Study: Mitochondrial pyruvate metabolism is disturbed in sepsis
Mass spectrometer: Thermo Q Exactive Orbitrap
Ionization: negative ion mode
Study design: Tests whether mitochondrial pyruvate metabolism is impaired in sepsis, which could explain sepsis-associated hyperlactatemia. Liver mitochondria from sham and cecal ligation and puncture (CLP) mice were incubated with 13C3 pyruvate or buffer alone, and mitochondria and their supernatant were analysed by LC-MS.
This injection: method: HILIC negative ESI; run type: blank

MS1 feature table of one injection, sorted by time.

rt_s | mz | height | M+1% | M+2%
2080 | 567.028 | 8.0e5 | 16 | -
2080 | 415.056 | 6.5e5 | - | -
2080 | 509.022 | 6.4e5 | - | -
2080 | 619.020 | 3.8e5 | - | -
2080 | 403.020 | 3.7e5 | - | -
2080 | 497.060 | 3.5e5 | - | -
2080 | 731.032 | 3.4e5 | - | -
2080 | 441.033 | 3.2e5 | - | -
2080 | 387.024 | 1.3e7 | - | -
2080 | 373.009 | 3.0e6 | - | -
2080 | 551.032 | 2.1e6 | 17 | -
2080 | 455.013 | 1.3e6 | - | -
2080 | 633.035 | 9.3e5 | 24 | -
2080 | 649.030 | 4.1e5 | - | -
2080 | 292.010 | 3.4e5 | - | -
2081 | 537.016 | 7.3e5 | 16 | -
2082 | 388.028 | 1.5e6 | - | -
2083 | 470.032 | 7.8e5 | - | -
2083 | 715.038 | 4.8e5 | - | -
2083 | 212.070 | 4.2e5 | - | -
2084 | 147.030 | 5.0e5 | - | -
2088 | 147.030 | 3.8e5 | - | -
2089 | 87.045 | 1.0e7 | - | -
2091 | 212.080 | 3.3e5 | - | -
2092 | 199.061 | 3.3e5 | - | -
2092 | 320.995 | 5.8e5 | - | -
2094 | 402.999 | 3.6e5 | - | -
2095 | 87.045 | 9.0e6 | - | -
2095 | 462.088 | 8.4e5 | 23 | -
2096 | 115.921 | 1.5e7 | - | -
2096 | 351.014 | 3.4e5 | - | -
2096 | 141.020 | 6.6e5 | - | -
2097 | 447.034 | 6.7e5 | - | -
2099 | 156.991 | 1.9e6 | - | -
2099 | 147.030 | 4.1e5 | - | -
2099 | 236.992 | 3.6e5 | - | -
2100 | 283.027 | 4.4e6 | 10 | -
2100 | 365.030 | 1.5e6 | - | -
2100 | 203.029 | 3.9e5 | - | -
2100 | 174.002 | 4.4e5 | - | -
2101 | 87.045 | 9.4e6 | - | -
2101 | 203.023 | 2.7e6 | - | -
2102 | 285.025 | 5.9e5 | - | -
2103 | 173.104 | 4.9e5 | - | -
2104 | 202.026 | 2.6e6 | - | -
2104 | 187.010 | 1.6e6 | 14 | -
2104 | 269.012 | 7.7e5 | - | -
2104 | 221.957 | 3.7e5 | - | -
2104 | 381.008 | 1.0e6 | 12 | -
2106 | 221.957 | 4.2e5 | - | -
2106 | 343.035 | 3.2e5 | - | -
2107 | 189.008 | 7.4e5 | - | -
2107 | 147.030 | 3.5e5 | - | -
2108 | 299.005 | 4.0e6 | 8 | -
2108 | 359.013 | 6.6e5 | - | -
2109 | 399.978 | 5.6e5 | - | -
2111 | 189.979 | 1.1e6 | - | -
2111 | 284.989 | 5.4e5 | - | -
2111 | 303.985 | 3.7e5 | - | -
2113 | 235.998 | 1.5e6 | - | -
2113 | 99.009 | 8.5e5 | - | -
2113 | 374.991 | 7.3e5 | 15 | 44
2113 | 220.995 | 6.7e5 | - | -
2113 | 398.981 | 5.2e5 | - | -
2114 | 147.030 | 3.2e5 | - | -
2114 | 263.993 | 4.7e6 | 7 | -
2114 | 231.978 | 1.2e6 | - | -
2115 | 115.921 | 1.3e7 | - | -
2115 | 221.983 | 3.3e6 | 6 | -
2115 | 202.987 | 2.3e6 | - | -
2115 | 204.955 | 3.9e5 | - | -
2116 | 235.962 | 4.0e5 | - | -
2117 | 207.967 | 1.7e6 | - | -
2118 | 232.975 | 1.3e7 | - | -
2118 | 314.977 | 1.1e6 | - | -
2118 | 291.988 | 8.6e5 | - | -
2118 | 390.963 | 4.6e5 | - | -
2118 | 268.941 | 4.0e5 | - | -
2120 | 230.979 | 8.2e5 | - | -
2120 | 218.959 | 7.0e5 | - | -
2121 | 233.978 | 8.1e5 | 22 | -
2121 | 103.920 | 3.5e5 | - | -
2122 | 201.957 | 5.1e5 | - | -
2123 | 249.977 | 3.1e6 | 6 | -
2123 | 393.962 | 1.1e6 | - | -
2123 | 392.963 | 8.1e5 | - | -
2124 | 115.921 | 1.3e7 | - | -
2124 | 147.030 | 3.4e5 | - | -
2125 | 169.051 | 3.6e5 | - | -
2129 | 115.921 | 1.3e7 | - | -
2131 | 115.921 | 1.4e7 | - | -
2131 | 113.024 | 2.3e6 | - | -
2136 | 147.030 | 4.1e5 | - | -
2149 | 147.030 | 4.0e5 | - | -
2151 | 116.929 | 6.5e6 | - | -
2154 | 116.929 | 7.0e6 | - | -
2158 | 147.030 | 3.6e5 | - | -
2165 | 147.030 | 3.5e5 | - | -
2172 | 147.030 | 3.3e5 | - | -
2178 | 116.929 | 8.4e6 | - | -
